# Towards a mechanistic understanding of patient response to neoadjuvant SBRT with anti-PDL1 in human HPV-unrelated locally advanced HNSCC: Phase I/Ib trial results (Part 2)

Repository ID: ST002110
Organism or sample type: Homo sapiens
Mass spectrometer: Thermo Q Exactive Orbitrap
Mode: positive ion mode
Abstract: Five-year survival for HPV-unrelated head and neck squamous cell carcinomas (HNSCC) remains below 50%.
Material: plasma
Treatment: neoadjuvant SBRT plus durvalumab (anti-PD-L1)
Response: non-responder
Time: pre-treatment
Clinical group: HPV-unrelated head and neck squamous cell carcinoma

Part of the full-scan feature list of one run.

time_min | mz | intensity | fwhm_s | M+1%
0.69 | 144.102 | 1.3e8 | 1 | 7
0.69 | 204.123 | 8.9e7 | 2 | 10
0.69 | 132.102 | 6.4e7 | 2 | 6
0.69 | 169.035 | 2.4e7 | 2 | 5
0.69 | 72.081 | 2.0e7 | 2 | 4
0.69 | 86.096 | 1.9e7 | 2 | 5
0.69 | 160.133 | 1.2e7 | 1 | 7
0.69 | 182.081 | 1.2e7 | 2 | 8
0.69 | 229.154 | 1.1e7 | 2 | 11
0.69 | 160.060 | 5.2e6 | 2 | 7
0.69 | 215.016 | 4.9e6 | 2 | 5
0.69 | 150.058 | 4.2e6 | 2 | 6
0.69 | 136.076 | 3.8e6 | 2 | 9
0.69 | 130.086 | 3.5e6 | 2 | 8
0.69 | 218.138 | 3.5e6 | 2 | 12
0.69 | 153.066 | 3.0e6 | 1 | 4
0.69 | 165.055 | 2.9e6 | 2 | -
0.69 | 144.982 | 2.7e6 | 1 | -
0.69 | 137.046 | 2.4e6 | 2 | -
0.69 | 102.128 | 2.2e6 | 1 | -
0.69 | 192.159 | 1.8e6 | 1 | -
0.69 | 158.117 | 1.6e6 | 2 | -
0.69 | 241.154 | 1.6e6 | 2 | 12
0.69 | 607.170 | 1.6e6 | 2 | 26
0.69 | 186.112 | 1.4e6 | 2 | 11
0.69 | 133.032 | 1.3e6 | 1 | -
0.69 | 123.044 | 1.1e6 | 2 | -
0.69 | 146.980 | 9.8e5 | 1 | -
0.69 | 236.998 | 9.6e5 | 2 | -
0.69 | 163.053 | 9.6e5 | 2 | -
0.69 | 505.089 | 8.9e5 | 2 | 26
0.69 | 232.154 | 8.5e5 | 1 | -
0.69 | 147.044 | 8.1e5 | 1 | -
0.69 | 585.188 | 7.2e5 | 2 | -
0.69 | 148.097 | 7.0e5 | 2 | -
0.69 | 143.118 | 6.4e5 | 1 | -
0.69 | 202.118 | 5.5e5 | 2 | -
0.69 | 119.016 | 4.6e5 | 1 | -
0.69 | 527.071 | 4.3e5 | 2 | -
0.69 | 141.066 | 3.9e5 | 2 | -
0.69 | 365.300 | 3.8e5 | 1 | -
0.69 | 192.069 | 3.8e5 | 1 | -
0.69 | 154.050 | 3.7e5 | 2 | -
0.69 | 166.086 | 1.8e7 | 2 | 9
0.69 | 120.081 | 1.0e7 | 2 | 8
0.69 | 248.149 | 9.1e5 | 1 | -
0.69 | 210.061 | 6.1e5 | 1 | -
0.69 | 191.017 | 5.9e5 | 2 | -
0.69 | 209.092 | 5.7e5 | 1 | -
0.69 | 290.159 | 4.6e5 | 1 | -
0.70 | 98.984 | 2.7e6 | 6 | -
0.70 | 188.070 | 6.4e6 | 2 | 10
0.70 | 205.097 | 4.6e6 | 2 | 13
0.70 | 227.079 | 8.0e5 | 2 | -
0.70 | 102.034 | 7.8e5 | 3 | -
0.70 | 457.020 | 5.4e5 | 3 | -
0.70 | 435.038 | 5.3e5 | 4 | -
0.71 | 198.097 | 1.1e6 | 2 | -
0.71 | 142.948 | 9.6e5 | 2 | -
0.71 | 82.945 | 9.4e5 | 2 | -
0.71 | 367.991 | 7.8e5 | 7 | -
0.71 | 167.013 | 6.3e5 | 8 | -
0.71 | 323.011 | 5.8e5 | 2 | -
0.71 | 185.128 | 5.0e5 | 4 | -
0.71 | 164.930 | 4.9e5 | 2 | -
0.74 | 140.011 | 4.5e5 | 4 | -
0.75 | 83.060 | 1.6e7 | 9 | 5
0.75 | 84.081 | 1.5e7 | 11 | 5
0.75 | 170.096 | 1.0e6 | 73 | -
0.75 | 381.986 | 1.5e6 | 7 | 13
0.77 | 247.092 | 1.4e6 | 10 | -
0.77 | 331.045 | 6.0e5 | 8 | -
0.77 | 585.188 | 1.1e6 | 5 | 25
0.77 | 212.143 | 6.1e5 | 73 | 20
0.79 | 235.092 | 5.7e6 | 11 | 7
0.79 | 189.087 | 5.3e6 | 11 | 7
0.79 | 146.027 | 1.5e6 | 5 | 4
0.79 | 187.071 | 9.2e5 | 11 | 9
0.79 | 182.081 | 7.6e5 | 2 | 8
0.79 | 150.058 | 7.1e5 | 2 | -
0.79 | 143.081 | 4.8e5 | 11 | 15
0.79 | 137.046 | 4.8e5 | 2 | -
0.79 | 74.060 | 5.7e6 | 8 | 3
0.79 | 102.034 | 6.4e5 | 5 | -
0.80 | 317.056 | 8.1e5 | 8 | 13
0.80 | 85.076 | 5.3e5 | 3 | -
0.81 | 88.076 | 1.0e6 | 4 | 4
0.81 | 638.099 | 8.5e5 | 11 | 29
0.81 | 76.076 | 5.2e5 | 4 | -
0.81 | 342.015 | 3.9e5 | 18 | -
0.81 | 930.190 | 3.8e5 | 5 | 35
0.81 | 349.017 | 1.3e6 | 18 | -
0.81 | 642.106 | 4.7e5 | 9 | 41
0.81 | 351.012 | 4.5e5 | 12 | 17
0.85 | 169.035 | 2.3e6 | 2 | 5
0.85 | 204.123 | 2.2e6 | 2 | 10
0.85 | 350.015 | 1.8e6 | 22 | -
0.87 | 150.058 | 7.3e5 | 2 | -
0.87 | 137.046 | 5.3e5 | 2 | -
0.87 | 215.016 | 4.6e5 | 3 | 8
0.87 | 131.081 | 4.2e5 | 17 | -
0.88 | 182.081 | 2.0e6 | 2 | 9
0.88 | 136.076 | 7.5e5 | 6 | 7
0.88 | 210.061 | 5.7e5 | 3 | -
0.88 | 165.055 | 4.6e5 | 2 | 9
0.98 | 347.012 | 4.3e5 | 27 | -
1.02 | 346.009 | 4.2e6 | 31 | -
1.02 | 371.019 | 1.6e6 | 37 | -
1.03 | 132.102 | 8.2e6 | 10 | 6
1.03 | 86.096 | 2.6e6 | 11 | 5
1.06 | 337.014 | 5.3e5 | 41 | -
1.08 | 102.091 | 1.7e6 | 24 | -
1.08 | 153.066 | 1.3e6 | 10 | -
1.10 | 218.138 | 3.7e5 | 5 | 10
1.11 | 100.510 | 4.3e5 | 55 | -
1.13 | 79.042 | 4.0e5 | 23 | -
1.16 | 80.049 | 3.3e6 | 25 | -
1.16 | 99.512 | 1.0e6 | 56 | -
1.17 | 82.065 | 1.3e6 | 25 | -
1.20 | 85.076 | 5.4e5 | 45 | 5
1.21 | 140.986 | 1.4e6 | 24 | -
1.41 | 139.982 | 1.0e6 | 19 | -
1.41 | 143.040 | 7.5e5 | 42 | -
1.41 | 175.954 | 5.9e5 | 48 | -
1.41 | 149.023 | 5.9e5 | 62 | -
1.41 | 279.159 | 5.6e5 | 64 | -
1.41 | 144.957 | 4.5e5 | 49 | -
1.41 | 158.003 | 4.3e5 | 45 | 5
1.41 | 141.959 | 4.1e5 | 37 | -
1.41 | 172.956 | 3.8e5 | 29 | -
1.43 | 116.962 | 5.1e5 | 50 | -
1.46 | 113.964 | 7.8e5 | 38 | 3
1.49 | 98.512 | 8.5e5 | 41 | -
1.50 | 166.086 | 4.9e6 | 14 | 9
1.52 | 120.081 | 2.6e6 | 12 | 8
1.57 | 102.091 | 1.5e6 | 17 | 5
1.58 | 100.076 | 6.5e6 | 16 | 5
1.58 | 140.986 | 1.4e6 | 19 | -
1.68 | 102.128 | 1.4e6 | 3 | 6
1.68 | 194.117 | 7.1e5 | 2 | -
1.70 | 158.961 | 5.2e5 | 30 | -
1.70 | 199.988 | 3.9e5 | 27 | -
1.70 | 122.096 | 3.9e5 | 1 | -
1.72 | 121.966 | 1.8e6 | 2 | -
1.72 | 232.154 | 1.3e6 | 2 | 10
1.72 | 105.954 | 8.5e5 | 2 | -
1.72 | 123.964 | 7.7e5 | 2 | -
1.72 | 153.139 | 5.0e5 | 2 | -
1.73 | 144.982 | 5.3e7 | 2 | 4
1.73 | 185.128 | 9.2e6 | 1 | 8
1.73 | 103.955 | 2.1e6 | 2 | -
1.73 | 126.091 | 1.1e6 | 1 | -
1.73 | 115.964 | 5.0e5 | 52 | -
1.73 | 171.149 | 4.3e5 | 60 | -
1.73 | 188.070 | 7.7e7 | 1 | 12
1.73 | 205.097 | 6.7e7 | 1 | 12
1.73 | 146.060 | 3.6e6 | 1 | -
1.73 | 100.011 | 2.2e6 | 54 | -
1.73 | 159.092 | 2.2e6 | 1 | 9
1.73 | 144.081 | 1.7e6 | 1 | -
1.73 | 132.081 | 1.2e6 | 1 | -
1.73 | 227.079 | 1.2e6 | 1 | -
1.73 | 196.060 | 1.1e6 | 2 | -
1.73 | 163.133 | 9.7e5 | 59 | 9
1.73 | 118.065 | 8.7e5 | 1 | -
1.73 | 261.144 | 8.5e5 | 1 | -
1.73 | 170.060 | 6.9e5 | 1 | -
1.73 | 239.148 | 6.1e5 | 1 | -
1.73 | 130.065 | 5.8e5 | 1 | -
1.73 | 121.028 | 5.0e5 | 2 | -
1.73 | 206.095 | 4.1e5 | 1 | -
1.73 | 372.092 | 3.8e5 | 1 | -
1.73 | 276.180 | 3.7e5 | 1 | -
1.74 | 181.072 | 7.0e6 | 2 | 6
1.74 | 80.049 | 4.8e6 | 18 | 5
1.74 | 185.983 | 2.6e6 | 45 | 4
1.74 | 184.985 | 1.5e6 | 48 | -
1.74 | 182.985 | 1.1e6 | 37 | 6
1.74 | 318.191 | 9.7e5 | 1 | -
1.74 | 167.998 | 5.8e5 | 14 | -
1.74 | 195.993 | 4.6e5 | 54 | -
1.74 | 300.201 | 4.2e5 | 1 | -
1.74 | 141.994 | 3.8e5 | 6 | -
1.74 | 140.986 | 1.8e6 | 7 | 5
1.74 | 232.063 | 1.1e6 | 1 | -
1.74 | 227.175 | 7.9e5 | 2 | -
1.74 | 328.160 | 7.6e5 | 1 | -
1.74 | 344.227 | 6.6e5 | 1 | -
1.74 | 79.042 | 6.1e5 | 9 | -
1.74 | 216.981 | 5.9e5 | 7 | -
1.74 | 186.981 | 5.6e5 | 47 | -
1.74 | 174.957 | 4.7e5 | 52 | -
1.75 | 247.144 | 3.0e6 | 1 | 16
1.75 | 441.181 | 2.0e6 | 1 | 21
1.75 | 246.170 | 1.8e6 | 1 | -
1.75 | 372.186 | 1.5e6 | 1 | 16
1.75 | 388.253 | 8.1e5 | 1 | -
1.75 | 377.141 | 4.2e5 | 1 | -
1.75 | 280.154 | 6.2e5 | 1 | -
1.75 | 416.212 | 5.3e5 | 2 | 22
1.75 | 432.280 | 4.4e5 | 1 | -
1.76 | 601.218 | 2.0e6 | 1 | -
1.77 | 82.065 | 2.1e6 | 9 | -
1.77 | 340.259 | 4.5e5 | 1 | -
1.77 | 241.203 | 4.5e5 | 1 | -
1.77 | 84.081 | 4.5e7 | 7 | 6
1.77 | 195.087 | 1.7e7 | 1 | 8
1.77 | 265.118 | 9.0e6 | 2 | 14
1.77 | 425.186 | 2.8e6 | 1 | 18
1.77 | 287.100 | 7.9e5 | 2 | -
1.77 | 304.211 | 6.9e5 | 1 | -
1.77 | 130.050 | 6.1e5 | 2 | -
1.77 | 114.091 | 5.6e5 | 4 | -
1.77 | 411.171 | 5.3e5 | 1 | -
1.78 | 243.134 | 4.5e5 | 2 | -
1.79 | 286.201 | 3.5e6 | 2 | 15
1.79 | 218.211 | 1.3e6 | 1 | -
1.79 | 180.065 | 1.2e6 | 2 | -
1.79 | 135.084 | 9.2e5 | 4 | -
1.79 | 105.033 | 5.9e5 | 2 | -
1.79 | 118.065 | 3.8e5 | 2 | -
1.80 | 257.149 | 3.7e5 | 1 | -
1.82 | 310.201 | 2.5e6 | 2 | 18
1.82 | 332.243 | 7.3e5 | 1 | 18
1.82 | 288.216 | 2.2e6 | 1 | 15
1.82 | 134.060 | 1.6e6 | 2 | 8
1.82 | 143.107 | 4.1e5 | 2 | -
1.83 | 90.507 | 5.6e5 | 11 | -
1.83 | 91.006 | 4.8e5 | 11 | -
1.83 | 312.216 | 3.9e5 | 2 | 19
1.84 | 111.519 | 6.6e6 | 13 | 4
1.84 | 139.988 | 3.6e6 | 14 | -
1.84 | 368.087 | 3.5e6 | 2 | 17
1.84 | 156.991 | 2.6e6 | 8 | 4
1.84 | 157.988 | 2.4e6 | 14 | 4
1.84 | 154.990 | 1.9e6 | 35 | 4
1.84 | 118.086 | 1.5e6 | 5 | 5
1.84 | 354.071 | 1.5e6 | 1 | 17
1.84 | 199.015 | 1.3e6 | 10 | 6
1.84 | 141.983 | 1.3e6 | 7 | 5
1.84 | 181.014 | 1.2e6 | 8 | 7
1.84 | 215.983 | 5.8e5 | 5 | -
1.84 | 223.988 | 5.7e5 | 15 | -
1.84 | 302.232 | 5.6e5 | 2 | -
1.84 | 198.017 | 3.7e5 | 8 | -
1.84 | 111.020 | 1.0e7 | 8 | 4
1.84 | 112.018 | 3.9e6 | 10 | -
1.84 | 110.020 | 2.8e6 | 6 | -
1.84 | 213.196 | 2.0e6 | 1 | 14
1.84 | 246.242 | 1.7e6 | 1 | 14
1.84 | 84.057 | 6.7e5 | 4 | -
1.84 | 109.522 | 5.9e5 | 6 | -
1.85 | 314.232 | 2.2e6 | 2 | 17
1.85 | 138.055 | 6.0e5 | 2 | -
1.85 | 137.132 | 5.3e5 | 2 | 10
1.85 | 406.064 | 5.0e5 | 2 | 20
1.85 | 585.270 | 4.6e5 | 1 | 38
1.85 | 384.082 | 2.1e7 | 2 | 18
1.85 | 200.037 | 1.4e6 | 2 | -
1.86 | 132.531 | 6.5e5 | 7 | -
1.87 | 328.248 | 1.8e6 | 1 | 16
1.87 | 131.533 | 1.8e6 | 8 | -
1.87 | 114.073 | 6.9e5 | 7 | -
1.88 | 316.248 | 3.6e6 | 2 | 17
1.88 | 317.659 | 5.7e5 | 4 | 43
1.89 | 496.339 | 6.9e7 | 4 | 27
1.89 | 297.645 | 9.7e5 | 4 | 42
1.89 | 297.146 | 6.5e5 | 4 | -
1.89 | 519.324 | 4.5e5 | 4 | -
1.89 | 296.146 | 4.1e5 | 3 | 29
1.89 | 340.248 | 3.9e5 | 2 | 20
1.89 | 456.331 | 5.4e5 | 1 | -
1.90 | 518.321 | 1.8e6 | 4 | -
1.90 | 524.370 | 8.6e5 | 7 | 34
1.90 | 301.284 | 4.4e5 | 1 | -
1.90 | 184.073 | 3.8e5 | 4 | -
1.91 | 83.060 | 1.2e8 | 11 | 5
1.91 | 274.273 | 6.1e6 | 2 | 16
1.91 | 241.227 | 2.2e6 | 2 | 17
1.91 | 342.263 | 1.7e6 | 2 | 23
1.91 | 230.247 | 6.7e5 | 2 | 20
1.91 | 290.268 | 4.0e5 | 2 | -
1.91 | 302.214 | 3.9e5 | 1 | -
1.91 | 97.076 | 1.1e6 | 10 | 8
1.91 | 263.029 | 1.1e6 | 2 | 12
1.91 | 458.347 | 4.8e5 | 2 | -
1.92 | 400.077 | 1.3e7 | 1 | 17
1.92 | 183.078 | 1.1e6 | 2 | -
1.92 | 145.979 | 1.1e6 | 7 | -
1.92 | 84.057 | 9.1e5 | 2 | -
1.92 | 787.603 | 5.6e5 | 9 | 36
1.92 | 356.279 | 1.0e6 | 2 | 26
1.92 | 368.279 | 7.4e5 | 2 | 19
1.93 | 344.279 | 9.3e5 | 1 | 20
1.93 | 512.334 | 4.7e5 | 2 | 25
1.95 | 522.354 | 1.2e7 | 4 | 28
1.95 | 544.336 | 3.7e5 | 5 | 31
1.95 | 239.117 | 4.0e5 | 2 | 18
1.96 | 370.295 | 1.3e6 | 1 | 24
1.96 | 144.982 | 1.7e8 | 7 | 4
1.96 | 103.955 | 5.9e6 | 6 | 2
1.96 | 758.568 | 3.5e6 | 8 | 44
1.96 | 703.574 | 1.6e6 | 8 | 42
1.96 | 760.583 | 1.2e6 | 8 | 42
1.96 | 786.600 | 1.1e6 | 9 | -
1.96 | 784.584 | 7.4e5 | 8 | 53
1.96 | 84.057 | 7.2e5 | 3 | -
1.96 | 806.568 | 6.9e5 | 8 | 48
1.96 | 269.258 | 6.0e5 | 2 | 21
1.96 | 147.977 | 4.5e5 | 7 | 8
1.96 | 101.071 | 4.0e5 | 12 | -
1.97 | 782.568 | 6.9e5 | 7 | -
2.00 | 304.299 | 3.8e5 | 1 | 26
3.01 | 101.071 | 6.4e5 | 57 | -
3.49 | 336.326 | 4.8e5 | 3 | 22
3.71 | 105.042 | 1.2e6 | 6 | 4
3.71 | 80.948 | 4.1e5 | 6 | -
3.74 | 144.982 | 8.1e6 | 4 | 4
3.78 | 90.507 | 6.8e5 | 1 | -
3.79 | 111.039 | 7.4e5 | 3 | -
3.79 | 94.045 | 2.2e6 | 5 | -
3.79 | 123.040 | 7.8e5 | 5 | -
3.80 | 81.520 | 6.2e5 | 5 | -
3.80 | 217.007 | 5.2e5 | 4 | -
3.80 | 175.980 | 5.1e5 | 4 | -
3.80 | 102.535 | 4.8e5 | 4 | -
3.80 | 163.990 | 2.6e6 | 4 | 5
3.80 | 213.011 | 1.4e6 | 4 | 9
3.80 | 114.519 | 4.3e5 | 4 | -
3.81 | 205.017 | 6.2e6 | 4 | 7
3.81 | 109.522 | 6.0e6 | 17 | -
3.81 | 114.017 | 6.0e6 | 4 | -
3.81 | 102.034 | 5.8e6 | 4 | -
3.81 | 111.521 | 4.7e6 | 17 | -
3.81 | 102.509 | 2.8e6 | 4 | -
3.81 | 115.015 | 2.7e6 | 4 | -
3.81 | 496.339 | 2.0e6 | 4 | 29
3.81 | 93.504 | 1.9e6 | 4 | -
3.81 | 116.015 | 1.9e6 | 4 | -
3.81 | 758.569 | 1.6e6 | 4 | 52
3.81 | 103.507 | 1.5e6 | 5 | -
3.81 | 171.985 | 1.4e6 | 4 | 6
3.81 | 108.023 | 1.3e6 | 5 | -
3.81 | 524.370 | 1.3e6 | 4 | 28
3.81 | 116.524 | 1.2e6 | 17 | -
3.81 | 182.947 | 1.1e6 | 6 | -
3.81 | 94.502 | 1.1e6 | 4 | -
3.81 | 104.507 | 1.1e6 | 4 | -
3.81 | 194.975 | 1.1e6 | 11 | -
3.81 | 149.988 | 1.1e6 | 5 | -
3.81 | 140.951 | 1.0e6 | 5 | -
3.81 | 167.013 | 1.0e6 | 7 | -
3.81 | 122.547 | 9.6e5 | 5 | -
3.81 | 703.574 | 8.6e5 | 4 | -
3.81 | 136.062 | 8.2e5 | 5 | -
3.81 | 119.014 | 7.9e5 | 5 | -
3.81 | 97.076 | 7.7e5 | 11 | -
3.81 | 95.502 | 7.4e5 | 4 | -
3.81 | 786.600 | 7.4e5 | 4 | 39
3.81 | 68.993 | 7.3e5 | 3 | -
3.81 | 108.067 | 6.8e5 | 5 | -
3.81 | 90.526 | 6.4e5 | 5 | -
3.81 | 221.977 | 6.3e5 | 6 | -
3.81 | 399.763 | 6.0e5 | 4 | 43
3.81 | 164.981 | 5.6e5 | 6 | -
3.81 | 237.020 | 5.6e5 | 6 | -
3.81 | 522.355 | 5.1e5 | 4 | 25
3.81 | 310.161 | 4.9e5 | 4 | 34
3.81 | 520.339 | 4.9e5 | 4 | -
3.81 | 784.584 | 4.4e5 | 4 | 37
3.81 | 224.987 | 4.4e5 | 5 | -
3.81 | 481.981 | 4.3e5 | 5 | -
3.81 | 400.764 | 4.1e5 | 3 | 51
3.81 | 117.028 | 4.0e5 | 2 | -
3.81 | 407.249 | 3.8e5 | 4 | 28
3.82 | 111.020 | 6.5e7 | 16 | -
3.82 | 112.018 | 2.5e7 | 16 | -
3.82 | 131.533 | 1.5e7 | 6 | -
3.82 | 89.507 | 1.3e7 | 2 | -
3.82 | 223.988 | 5.2e6 | 6 | -
3.82 | 132.531 | 5.0e6 | 7 | -
3.82 | 90.507 | 4.5e6 | 5 | -
3.82 | 113.017 | 3.5e6 | 13 | -
3.82 | 130.522 | 3.1e6 | 4 | -
3.82 | 190.979 | 2.7e6 | 9 | 6
3.82 | 195.993 | 2.3e6 | 20 | -
3.82 | 209.013 | 1.6e6 | 6 | 6
3.82 | 226.012 | 1.6e6 | 14 | -
3.82 | 132.035 | 1.4e6 | 7 | -
3.82 | 139.018 | 1.4e6 | 6 | -
3.82 | 180.950 | 1.3e6 | 4 | -
3.82 | 178.991 | 1.1e6 | 6 | -
3.82 | 162.984 | 9.9e5 | 6 | -
3.82 | 124.956 | 9.4e5 | 6 | -
3.82 | 760.584 | 8.0e5 | 4 | 37
3.82 | 296.146 | 7.6e5 | 4 | 26
3.82 | 133.530 | 7.1e5 | 9 | -
3.82 | 140.996 | 6.1e5 | 18 | -
3.82 | 112.518 | 6.0e5 | 8 | -
3.82 | 192.022 | 4.9e5 | 5 | -
